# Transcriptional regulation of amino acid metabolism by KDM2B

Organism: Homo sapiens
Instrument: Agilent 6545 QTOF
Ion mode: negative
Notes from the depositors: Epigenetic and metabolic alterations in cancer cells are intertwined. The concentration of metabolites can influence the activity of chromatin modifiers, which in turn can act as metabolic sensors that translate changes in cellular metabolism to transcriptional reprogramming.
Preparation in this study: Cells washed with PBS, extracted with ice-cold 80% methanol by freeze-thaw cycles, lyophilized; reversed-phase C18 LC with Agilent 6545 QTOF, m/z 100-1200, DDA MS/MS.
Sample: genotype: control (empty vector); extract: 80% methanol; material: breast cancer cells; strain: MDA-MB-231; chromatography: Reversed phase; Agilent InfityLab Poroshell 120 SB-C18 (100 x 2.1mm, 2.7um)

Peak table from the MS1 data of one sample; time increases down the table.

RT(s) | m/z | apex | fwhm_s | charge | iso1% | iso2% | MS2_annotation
273 | 244.099 | 6.8e5 | 4 | - | - | - |
273 | 445.199 | 6.4e5 | 3 | 1 | 19 | 13 |
273 | 146.081 | 6.3e5 | 4 | - | - | - |
273 | 195.810 | 5.7e5 | 64 | - | - | - |
273 | 332.097 | 5.2e5 | 4 | 1 | 10 | - | C11H17F3NO7-
273 | 281.099 | 5.0e5 | 4 | 1 | 13 | - |
273 | 459.196 | 4.5e5 | 3 | 1 | 21 | 4 | C18H32N2NaO10-
273 | 316.080 | 4.5e5 | 4 | 1 | 11 | - |
273 | 378.945 | 4.3e5 | 5 | 1 | 11 | 90 |
273 | 302.106 | 4.0e5 | 4 | 1 | 13 | 13 |
274 | 245.114 | 1.5e6 | 4 | 1 | 10 | - |
280 | 491.183 | 7.9e5 | 4 | 1 | 23 | 3 |
280 | 96.968 | 5.3e5 | 22 | - | - | - |
282 | 231.044 | 5.5e5 | 5 | 1 | 11 | - |
287 | 176.038 | 3.8e5 | 4 | - | - | - |
292 | 251.104 | 1.0e6 | 4 | 1 | 13 | 1 |
293 | 278.115 | 8.7e5 | 5 | 1 | 14 | 1 | C13H16N3O4-
293 | 236.093 | 8.2e5 | 5 | 1 | 13 | - |
300 | 117.054 | 8.8e5 | 5 | 1 | 5 | - | C5H9O3-
301 | 292.131 | 4.6e5 | 4 | 1 | 16 | - |
301 | 203.082 | 1.5e7 | 4 | 1 | 12 | - |
301 | 407.173 | 2.4e6 | 4 | 1 | 25 | 3 | C22H23N4O4-
301 | 271.070 | 6.0e5 | 5 | 1 | 13 | - | C12H12N2NaO4-
301 | 239.059 | 5.1e5 | 4 | 1 | 13 | 33 |
301 | 249.088 | 4.5e5 | 4 | 1 | 14 | - | C12H13N2O4-
302 | 243.044 | 4.7e5 | 4 | 1 | 9 | - | C9H11N2O4S-
302 | 145.050 | 9.7e5 | 4 | - | - | - |
310 | 235.109 | 1.0e6 | 4 | 1 | 13 | 1 |
313 | 181.050 | 2.9e6 | 4 | 1 | 10 | - |
315 | 265.119 | 1.0e6 | 4 | 1 | 14 | 1 |
322 | 293.115 | 2.5e6 | 4 | 1 | 16 | 1 |
322 | 279.098 | 6.8e5 | 4 | 1 | 15 | - | Asp-Phe, C13H16N2O5 [M-H]-
323 | 190.054 | 4.4e6 | 4 | 1 | 7 | 4 |
330 | 375.171 | 8.2e5 | 4 | 1 | 16 | 4 |
335 | 261.128 | 5.4e5 | 3 | - | - | - |
335 | 229.155 | 2.2e6 | 4 | 1 | 11 | - | C11H21N2O3-
335 | 176.038 | 1.8e6 | 5 | - | - | - |
338 | 259.130 | 7.1e5 | 4 | - | - | - | C11H19N2O5-
339 | 342.088 | 3.0e6 | 4 | 1 | 13 | 4 | C12H16N5O5S-
339 | 332.060 | 6.5e5 | 4 | 1 | 12 | 34 |
347 | 525.166 | 5.3e5 | 4 | 1 | 25 | 4 |
348 | 129.055 | 2.8e7 | 5 | 1 | 7 | 1 |
356 | 259.130 | 8.7e5 | 4 | - | - | - | C11H19N2O5-
360 | 525.166 | 8.0e5 | 5 | 1 | 24 | 3 |
362 | 178.050 | 1.5e6 | 4 | 1 | 10 | - |
372 | 165.018 | 7.6e5 | 4 | 1 | 9 | - |
372 | 252.088 | 6.7e5 | 4 | 1 | 12 | - | N-Lactoyl-tyrosine (N-Lac-Tyr), C12H15NO5 [M-H]-
373 | 129.055 | 2.5e7 | 6 | 1 | 7 | 1 |
374 | 651.293 | 6.2e5 | 4 | 2 | 72 | - |
374 | 261.128 | 5.0e5 | 3 | - | - | - |
380 | 440.133 | 1.8e6 | 4 | 1 | 20 | 3 |
380 | 219.562 | 4.6e5 | 4 | 1 | 3 | - |
381 | 407.193 | 4.9e5 | 4 | 1 | 19 | 3 | C19H27N4O6-
384 | 263.141 | 1.5e6 | 4 | 1 | 15 | 1 |
385 | 232.119 | 5.5e6 | 4 | 1 | 10 | - | C10H18NO5-
385 | 278.125 | 2.1e6 | 4 | 1 | 12 | 2 | C11H20NO7-
385 | 268.096 | 1.3e6 | 4 | 1 | 10 | 32 |
385 | 146.081 | 1.0e6 | 4 | - | - | - |
390 | 121.028 | 5.3e5 | 7 | 1 | 8 | - |
391 | 390.168 | 4.8e5 | 4 | 1 | 21 | 3 |
392 | 302.152 | 3.8e5 | 4 | 1 | 16 | 1 |
402 | 192.066 | 2.8e6 | 4 | 1 | 11 | - |
404 | 188.092 | 1.1e6 | 5 | 1 | 9 | - |
404 | 243.171 | 7.5e5 | 5 | 1 | 12 | - |
406 | 187.006 | 3.9e5 | 6 | - | - | - |
407 | 159.065 | 4.6e5 | 6 | 1 | 8 | - |
409 | 327.135 | 9.2e5 | 5 | 1 | 19 | 2 |
418 | 455.098 | 8.1e5 | 5 | 1 | 18 | 3 | flavin mononucleotide, C17H21N4O9P [M-H]-
429 | 243.171 | 4.2e6 | 5 | 1 | 12 | - |
429 | 165.018 | 6.5e5 | 4 | 1 | 8 | - |
438 | 168.988 | 1.7e6 | 9 | 1 | 4 | - |
438 | 212.979 | 1.1e6 | 9 | 1 | 5 | - |
438 | 96.959 | 5.5e5 | 495 | - | - | - |
438 | 241.119 | 4.4e5 | 5 | 1 | 14 | - |
450 | 131.070 | 4.6e5 | 5 | 1 | 5 | - |
460 | 481.213 | 3.8e5 | 4 | 1 | 23 | 4 |
461 | 392.183 | 6.9e5 | 4 | 1 | 21 | 3 |
467 | 289.102 | 4.9e6 | 4 | 1 | 16 | - |
467 | 333.092 | 4.7e6 | 4 | 1 | 18 | 4 |
467 | 369.069 | 3.9e5 | 5 | 1 | 18 | 36 |
470 | 405.252 | 2.2e6 | 4 | 1 | 23 | 3 |
472 | 165.055 | 4.4e5 | 5 | 1 | 9 | - | C9H9O3-
474 | 277.156 | 4.0e6 | 4 | 1 | 16 | 1 | C15H21N2O3-
481 | 392.166 | 8.1e5 | 4 | 1 | 21 | 4 | C19H26N3O4S-
483 | 277.156 | 1.0e6 | 4 | 1 | 15 | 2 | C15H21N2O3-
484 | 209.045 | 1.6e6 | 4 | 1 | 11 | - | C10H9O5-
485 | 686.282 | 8.0e5 | 4 | 1 | 33 | 8 |
506 | 682.774 | 6.9e5 | 4 | 2 | 71 | - |
508 | 202.108 | 2.2e6 | 5 | 1 | 10 | - |
509 | 173.081 | 1.4e6 | 7 | - | - | - | C8H13O4-
513 | 357.215 | 8.4e5 | 4 | 1 | 18 | - | C16H29N4O5-
516 | 469.267 | 4.5e5 | 4 | 1 | 24 | 4 |
520 | 348.193 | 4.5e5 | 5 | 1 | 19 | 2 |
521 | 171.065 | 1.9e6 | 4 | 1 | 9 | - | C8H11O4-
523 | 371.230 | 1.3e6 | 4 | 1 | 17 | - | C17H31N4O5-
524 | 236.093 | 1.3e6 | 5 | 1 | 13 | - | N-lactoyl-phenylalanine, C12H15NO4 [M-H]-
529 | 333.092 | 5.8e5 | 5 | 1 | 19 | - |
536 | 121.028 | 6.1e5 | 6 | 1 | 8 | - |
537 | 374.213 | 3.7e5 | 4 | 1 | 18 | 5 | C17H32N3O4S-
541 | 642.785 | 5.5e5 | 4 | 2 | 66 | - |
550 | 560.233 | 4.9e5 | 4 | 2 | 53 | - |
550 | 442.267 | 1.4e6 | 4 | 1 | 21 | 3 |
554 | 144.065 | 1.0e6 | 5 | - | - | - |
555 | 379.097 | 8.1e5 | 5 | 1 | 17 | - | C17H19N2O6S-
560 | 640.177 | 6.7e5 | 12 | 1 | 29 | 10 |
565 | 343.141 | 7.0e5 | 4 | 1 | 17 | - |
565 | 364.188 | 6.5e5 | 4 | 1 | 22 | 2 |
569 | 609.260 | 3.7e5 | 5 | 2 | 69 | - |
573 | 307.113 | 1.1e7 | 6 | 1 | 16 | 4 |
573 | 351.102 | 1.8e6 | 4 | 1 | 17 | - |
573 | 229.134 | 4.9e5 | 4 | 1 | 14 | - |
582 | 477.273 | 4.4e5 | 4 | 1 | 29 | 4 |
586 | 174.955 | 7.8e5 | 656 | - | - | - |
590 | 333.092 | 5.5e5 | 5 | 1 | 18 | - |
593 | 553.274 | 4.9e5 | 4 | 1 | 26 | 5 |
598 | 187.097 | 4.6e6 | 6 | 1 | 11 | - | C9H15O4-
604 | 91.002 | 1.7e6 | 763 | - | - | - |
605 | 353.049 | 1.8e7 | 5 | 1 | 21 | 4 |
608 | 171.102 | 4.8e5 | 8 | 1 | 11 | - |
609 | 454.112 | 9.3e6 | 5 | 1 | 22 | 8 |
628 | 454.112 | 5.4e5 | 5 | 1 | 21 | 8 |
629 | 769.423 | 4.6e5 | 4 | 2 | 86 | - |
633 | 298.943 | 2.0e6 | 5 | 1 | 4 | - |
647 | 454.112 | 7.7e5 | 5 | 1 | 19 | 7 |
647 | 214.144 | 6.4e5 | 5 | 1 | 12 | - |
652 | 264.992 | 6.3e5 | 33 | - | - | - |
656 | 308.999 | 4.1e5 | 109 | - | - | - |
656 | 296.998 | 3.9e5 | 22 | - | - | - |
657 | 454.112 | 1.9e7 | 4 | 1 | 22 | 8 |
657 | 476.093 | 5.2e5 | 4 | 1 | 19 | 6 |
665 | 201.113 | 6.7e5 | 4 | - | - | - |
666 | 365.118 | 1.4e6 | 4 | 1 | 18 | 4 |
675 | 201.113 | 1.9e6 | 5 | 1 | 12 | - | Sebacic acid, C10H18O4 [M-H]-
681 | 723.429 | 9.6e5 | 5 | 1 | 39 | - |
684 | 365.118 | 4.5e5 | 4 | 1 | 20 | - |
686 | 373.011 | 4.4e5 | 146 | - | - | - |
687 | 341.004 | 4.4e5 | 89 | - | - | - |
709 | 291.007 | 4.8e5 | 20 | - | - | - |
714 | 228.160 | 3.9e6 | 4 | 1 | 13 | 1 |
721 | 259.001 | 3.8e5 | 15 | - | - | - |
721 | 256.985 | 6.1e5 | 10 | - | - | - |
723 | 221.025 | 4.6e5 | 160 | - | - | - |
729 | 259.155 | 3.8e5 | 4 | 1 | 14 | - |
732 | 173.117 | 5.8e5 | 5 | - | - | - |
742 | 215.128 | 1.7e6 | 5 | - | - | - |
744 | 401.088 | 3.9e5 | 4 | 1 | 23 | - |
752 | 357.062 | 5.3e5 | 4 | 1 | 19 | - |
752 | 514.285 | 1.1e6 | 5 | 1 | 30 | 4 |
752 | 314.989 | 7.1e5 | 7 | 1 | 7 | - |
754 | 251.128 | 6.3e5 | 4 | 1 | 16 | - | C14H19O4-
755 | 193.086 | 1.3e6 | 5 | 1 | 11 | - |
758 | 274.976 | 3.8e5 | 4 | - | - | - |
759 | 881.526 | 7.0e5 | 4 | 1 | 48 | 14 |
761 | 251.092 | 1.1e6 | 6 | 1 | 15 | - |
761 | 207.102 | 1.0e6 | 6 | 1 | 12 | - |
766 | 253.145 | 6.6e5 | 4 | 1 | 16 | - |
773 | 242.176 | 4.0e7 | 5 | 1 | 15 | 1 | C13H24NO3-
773 | 278.153 | 9.4e5 | 4 | 1 | 14 | 28 |
773 | 391.001 | 3.8e5 | 121 | 1 | 11 | - |
774 | 310.164 | 8.4e5 | 5 | 1 | 17 | - |
776 | 881.526 | 1.7e6 | 4 | 1 | 48 | 14 |
792 | 420.252 | 4.8e7 | 5 | 1 | 24 | 4 |
792 | 374.245 | 8.9e6 | 5 | 1 | 23 | 3 |
792 | 410.222 | 3.7e6 | 4 | 1 | 23 | 30 |
792 | 795.504 | 6.8e5 | 4 | 1 | 47 | 12 |
792 | 785.475 | 5.7e5 | 4 | 1 | 55 | 39 |
799 | 229.144 | 2.3e6 | 4 | 1 | 15 | - |
820 | 309.171 | 1.1e6 | 5 | 1 | 19 | 2 |
821 | 293.176 | 9.8e5 | 4 | 1 | 19 | 2 |
826 | 256.192 | 4.7e5 | 5 | 1 | 16 | - |
830 | 315.182 | 8.0e5 | 4 | 1 | 18 | 2 | C16H27O6-
830 | 293.176 | 7.6e5 | 5 | 1 | 18 | - |
832 | 224.092 | 6.8e5 | 4 | 1 | 11 | - |
838 | 194.082 | 1.0e6 | 4 | 1 | 11 | - |
849 | 243.160 | 3.1e6 | 4 | 1 | 14 | - |
854 | 405.099 | 1.0e6 | 4 | 1 | 24 | - |
856 | 514.285 | 7.4e5 | 4 | 1 | 30 | 4 |
862 | 285.126 | 5.4e5 | 7 | 1 | 19 | - |
871 | 270.207 | 9.1e5 | 4 | 1 | 15 | - |
875 | 349.072 | 1.2e7 | 4 | 1 | 22 | 3 |
875 | 395.077 | 1.3e6 | 4 | 1 | 21 | - |
883 | 179.009 | 4.6e5 | 4 | 1 | 7 | - |
888 | 266.104 | 5.3e5 | 4 | 1 | 11 | - |
889 | 327.164 | 3.8e5 | 6 | 1 | 20 | - |
892 | 257.176 | 8.3e5 | 4 | 1 | 15 | - |
892 | 481.131 | 4.7e5 | 4 | 1 | 37 | 7 |
897 | 365.067 | 4.8e5 | 5 | 1 | 21 | - |
897 | 347.093 | 1.1e6 | 4 | 1 | 21 | - |
899 | 387.287 | 8.6e5 | 4 | 1 | 23 | 3 |
907 | 277.181 | 1.0e6 | 4 | 1 | 18 | 2 |
910 | 233.155 | 3.8e5 | 4 | 1 | 14 | - |
912 | 425.104 | 2.3e7 | 4 | 1 | 27 | 4 |
914 | 277.050 | 6.1e5 | 175 | - | - | - |
917 | 277.192 | 1.1e7 | 4 | 1 | 17 | 1 |
917 | 323.198 | 1.8e6 | 4 | 1 | 20 | 3 |
917 | 234.186 | 1.1e6 | 4 | 1 | 14 | - |
917 | 313.170 | 9.5e5 | 4 | 1 | 20 | 35 |
919 | 275.166 | 9.9e5 | 4 | 1 | 16 | - |
929 | 221.155 | 2.1e6 | 4 | 1 | 16 | - |
930 | 271.192 | 7.5e5 | 4 | 1 | 16 | - |
